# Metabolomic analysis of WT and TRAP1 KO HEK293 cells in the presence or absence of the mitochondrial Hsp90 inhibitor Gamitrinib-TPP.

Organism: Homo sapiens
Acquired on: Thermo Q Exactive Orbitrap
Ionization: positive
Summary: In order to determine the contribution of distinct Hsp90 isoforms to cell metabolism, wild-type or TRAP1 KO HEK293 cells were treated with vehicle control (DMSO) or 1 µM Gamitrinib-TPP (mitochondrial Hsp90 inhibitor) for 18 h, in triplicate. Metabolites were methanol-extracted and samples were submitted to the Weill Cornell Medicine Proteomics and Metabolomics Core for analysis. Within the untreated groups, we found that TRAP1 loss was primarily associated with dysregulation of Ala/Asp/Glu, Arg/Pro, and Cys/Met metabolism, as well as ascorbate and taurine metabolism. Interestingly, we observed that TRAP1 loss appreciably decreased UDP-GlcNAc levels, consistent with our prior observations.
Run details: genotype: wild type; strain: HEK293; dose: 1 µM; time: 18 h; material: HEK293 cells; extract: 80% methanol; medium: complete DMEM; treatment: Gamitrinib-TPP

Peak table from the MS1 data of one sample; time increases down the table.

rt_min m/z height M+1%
11.28 666.132 2.0e5 25
11.28 310.057 1.5e5 -
11.28 370.052 9.9e4 -
11.28 246.156 6.7e4 -
11.28 360.138 6.5e4 -
11.28 381.079 6.0e4 -
11.28 104.992 5.9e4 -
11.28 393.297 5.5e4 -
11.28 351.213 5.5e4 -
11.28 332.038 5.3e4 -
11.28 164.092 5.3e4 -
11.28 143.031 4.3e4 -
11.28 393.117 3.4e4 -
11.28 178.123 3.2e4 -
11.28 261.071 3.1e4 -
11.28 392.034 2.9e4 -
11.28 174.076 2.8e4 -
11.28 111.092 2.6e4 -
11.28 200.023 2.6e4 -
11.28 154.086 2.2e4 -
11.28 181.090 1.9e4 -
11.30 280.139 1.8e5 -
11.30 118.050 5.2e4 -
11.30 330.130 5.2e4 -
11.30 177.100 4.9e4 -
11.30 688.114 4.8e4 -
11.30 128.954 3.3e4 -
11.30 133.097 3.0e4 -
11.30 168.123 2.7e4 -
11.30 123.100 2.6e4 -
11.30 121.069 2.2e4 -
11.30 187.181 2.0e4 -
11.32 374.036 1.6e5 -
11.32 589.140 7.7e4 -
11.32 113.071 6.4e4 -
11.32 204.087 4.3e4 -
11.32 677.135 3.1e4 -
11.32 145.050 2.6e4 -
11.32 127.112 2.4e4 -
11.32 325.125 2.3e4 -
